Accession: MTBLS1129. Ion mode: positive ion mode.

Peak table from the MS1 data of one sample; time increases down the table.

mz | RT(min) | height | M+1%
744.063 | 3.68 | 4.0e3 | -
892.665 | 3.68 | 3.9e3 | -
764.412 | 3.68 | 3.8e3 | 49
889.075 | 3.68 | 3.5e3 | -
747.395 | 3.68 | 2.7e3 | -
889.278 | 3.68 | 2.6e3 | -
663.061 | 3.68 | 2.5e3 | -
917.497 | 3.68 | 2.5e3 | -
764.241 | 3.68 | 2.4e3 | 161
632.347 | 3.68 | 2.2e3 | -
747.211 | 3.68 | 2.2e3 | -
732.558 | 3.69 | 3.8e3 | -
167.549 | 3.69 | 3.3e3 | -
741.230 | 3.69 | 2.9e3 | -
743.394 | 3.69 | 2.5e3 | 63
741.072 | 3.69 | 2.3e3 | 84
747.406 | 3.69 | 2.2e3 | -
726.399 | 3.71 | 2.6e3 | 123
726.645 | 3.71 | 4.3e3 | 51
218.974 | 3.72 | 2.6e3 | -
814.836 | 3.73 | 1.0e4 | -
815.037 | 3.73 | 8.5e3 | -
814.635 | 3.73 | 8.3e3 | -
814.432 | 3.73 | 3.7e3 | 81
822.424 | 3.73 | 2.3e3 | -
814.440 | 3.74 | 3.5e3 | -
725.558 | 3.74 | 2.6e3 | -
337.225 | 3.75 | 7.5e3 | 28
891.234 | 3.75 | 3.0e3 | -
742.702 | 3.75 | 2.9e3 | -
891.437 | 3.75 | 2.7e3 | -
890.843 | 3.75 | 2.6e3 | -
891.032 | 3.75 | 3.9e3 | -
742.529 | 3.75 | 2.4e3 | 97
326.086 | 3.76 | 7.3e3 | -
837.652 | 3.76 | 3.0e3 | -
177.955 | 3.76 | 2.6e3 | -
822.622 | 3.76 | 2.5e3 | -
907.894 | 3.76 | 2.5e3 | -
328.082 | 3.76 | 2.4e3 | -
264.121 | 3.76 | 5.2e3 | -
934.257 | 3.76 | 3.5e3 | -
929.066 | 3.76 | 3.0e3 | -
837.451 | 3.76 | 2.7e3 | -
782.556 | 3.76 | 2.5e3 | -
908.088 | 3.76 | 2.4e3 | -
907.691 | 3.76 | 2.3e3 | -
768.070 | 3.77 | 8.8e3 | 120
946.502 | 3.77 | 6.0e3 | -
918.684 | 3.77 | 6.0e3 | -
788.924 | 3.77 | 5.3e3 | -
946.299 | 3.77 | 4.6e3 | -
853.662 | 3.77 | 4.6e3 | -
918.889 | 3.77 | 4.3e3 | -
789.091 | 3.77 | 4.2e3 | -
658.490 | 3.77 | 3.6e3 | -
934.016 | 3.77 | 3.2e3 | -
947.102 | 3.77 | 3.0e3 | -
853.862 | 3.77 | 2.8e3 | -
834.421 | 3.77 | 2.5e3 | -
773.659 | 3.77 | 2.2e3 | -
881.282 | 3.77 | 2.2e3 | -
747.015 | 3.77 | 2.2e3 | -
768.239 | 3.77 | 1.3e4 | -
921.680 | 3.77 | 1.2e4 | -
921.883 | 3.77 | 1.2e4 | 19
921.476 | 3.77 | 9.1e3 | 26
922.081 | 3.77 | 8.2e3 | -
768.570 | 3.77 | 7.6e3 | -
918.490 | 3.77 | 5.9e3 | -
853.460 | 3.77 | 5.6e3 | -
946.704 | 3.77 | 5.6e3 | -
765.735 | 3.77 | 5.1e3 | -
658.635 | 3.77 | 4.5e3 | -
893.248 | 3.77 | 4.3e3 | -
853.258 | 3.77 | 4.2e3 | -
653.214 | 3.77 | 4.2e3 | -
747.410 | 3.77 | 4.1e3 | -
767.901 | 3.77 | 4.1e3 | 67
921.276 | 3.77 | 4.1e3 | -
918.288 | 3.77 | 4.0e3 | -
946.902 | 3.77 | 3.9e3 | -
653.354 | 3.77 | 3.9e3 | -
892.987 | 3.77 | 3.7e3 | 83
929.472 | 3.77 | 3.6e3 | -
789.254 | 3.77 | 3.6e3 | -
765.407 | 3.77 | 3.6e3 | 115
658.778 | 3.77 | 3.4e3 | -
658.918 | 3.77 | 3.4e3 | -
747.608 | 3.77 | 3.0e3 | -
926.275 | 3.77 | 3.0e3 | -
653.070 | 3.77 | 3.0e3 | -
929.680 | 3.77 | 2.7e3 | -
653.497 | 3.77 | 2.5e3 | -
925.880 | 3.77 | 2.4e3 | -
774.564 | 3.77 | 2.2e3 | 91
765.575 | 3.78 | 5.4e3 | 81
922.278 | 3.78 | 4.7e3 | -
892.999 | 3.78 | 3.4e3 | 89
929.273 | 3.78 | 3.3e3 | -
926.073 | 3.78 | 2.9e3 | -
868.223 | 3.78 | 2.5e3 | -
282.907 | 3.78 | 3.7e3 | -
385.146 | 3.79 | 1.2e4 | 15
401.114 | 3.79 | 2.4e3 | -
732.550 | 3.79 | 5.9e3 | -
274.965 | 3.79 | 3.0e3 | -
73.532 | 3.79 | 2.3e3 | -
836.108 | 3.80 | 2.6e3 | -
271.920 | 3.80 | 2.4e3 | -
835.443 | 3.80 | 3.4e3 | -
478.327 | 3.80 | 2.2e3 | -
844.650 | 3.82 | 1.1e4 | -
204.175 | 3.82 | 3.2e3 | -
710.034 | 3.82 | 2.8e3 | -
843.850 | 3.83 | 8.4e3 | 70
851.840 | 3.83 | 5.0e3 | -
852.041 | 3.83 | 4.2e3 | -
852.238 | 3.83 | 2.8e3 | -
219.896 | 3.83 | 2.7e3 | -
893.498 | 3.83 | 2.7e3 | -
709.867 | 3.83 | 2.5e3 | 98
848.647 | 3.83 | 2.3e3 | -
676.796 | 3.83 | 2.3e3 | 63
758.567 | 3.83 | 1.3e4 | 44
872.214 | 3.83 | 4.6e3 | -
873.205 | 3.83 | 4.3e3 | -
398.761 | 3.83 | 4.0e3 | 50
851.637 | 3.83 | 3.7e3 | -
315.177 | 3.83 | 3.4e3 | -
871.970 | 3.83 | 3.4e3 | -
848.838 | 3.83 | 2.2e3 | -
872.800 | 3.84 | 7.8e3 | -
872.399 | 3.84 | 6.4e3 | -
893.484 | 3.84 | 2.6e3 | -
872.606 | 3.84 | 7.5e3 | -
872.993 | 3.84 | 5.4e3 | -
893.241 | 3.84 | 3.5e3 | -
807.438 | 3.84 | 2.9e3 | -
249.918 | 3.84 | 2.5e3 | -
256.954 | 3.85 | 3.1e3 | -
218.974 | 3.85 | 2.3e3 | -
389.251 | 3.85 | 2.2e3 | -
361.199 | 3.85 | 3.2e3 | -
807.641 | 3.85 | 3.0e3 | -
754.533 | 3.85 | 2.6e3 | -
866.861 | 3.85 | 2.5e3 | -
219.899 | 3.86 | 2.7e3 | -
239.966 | 3.86 | 9.5e3 | -
866.667 | 3.86 | 3.1e3 | -
177.953 | 3.86 | 3.0e3 | -
867.062 | 3.86 | 2.7e3 | -
867.270 | 3.86 | 2.6e3 | -
866.680 | 3.87 | 2.8e3 | -
733.556 | 3.87 | 2.5e3 | -
781.554 | 3.90 | 2.8e3 | -
819.199 | 3.91 | 2.3e3 | -
780.548 | 3.92 | 5.0e3 | -
818.938 | 3.93 | 3.0e3 | -
908.996 | 3.93 | 2.6e3 | -
799.086 | 3.93 | 2.6e3 | -
788.623 | 3.93 | 2.4e3 | -
655.556 | 3.93 | 2.3e3 | -
810.594 | 3.94 | 2.7e3 | -
908.736 | 3.94 | 2.6e3 | -
760.581 | 3.95 | 7.8e3 | -
784.580 | 3.95 | 5.0e3 | -
761.594 | 3.95 | 3.4e3 | -
785.591 | 3.95 | 4.3e3 | -
219.899 | 3.95 | 2.5e3 | -
288.214 | 3.96 | 4.7e3 | -
883.278 | 3.96 | 4.1e3 | -
883.533 | 3.97 | 5.7e3 | -
883.409 | 3.98 | 6.4e3 | -
781.552 | 3.98 | 2.9e3 | -
282.907 | 3.99 | 3.2e3 | -
841.161 | 3.99 | 2.6e3 | -
808.582 | 3.99 | 2.6e3 | -
786.596 | 3.99 | 5.0e3 | -
782.560 | 4.00 | 4.5e3 | -
714.382 | 4.01 | 2.5e3 | -
188.919 | 4.01 | 9.7e3 | -
318.878 | 4.01 | 9.2e3 | -
280.099 | 4.01 | 5.9e3 | -
229.143 | 4.01 | 2.9e3 | -
883.344 | 4.02 | 3.6e3 | -
761.580 | 4.02 | 2.8e3 | -
782.569 | 4.03 | 4.3e3 | -
810.600 | 4.04 | 2.8e3 | -
239.966 | 4.05 | 8.0e3 | -
126.989 | 4.05 | 3.2e3 | -
703.575 | 4.05 | 2.3e3 | -
414.336 | 4.05 | 2.3e3 | -
257.975 | 4.05 | 4.9e3 | -
236.999 | 4.05 | 2.6e3 | -
282.903 | 4.07 | 2.9e3 | -
780.554 | 4.07 | 2.8e3 | -
788.615 | 4.08 | 2.9e3 | -
249.918 | 4.08 | 2.3e3 | -
761.584 | 4.09 | 2.5e3 | -
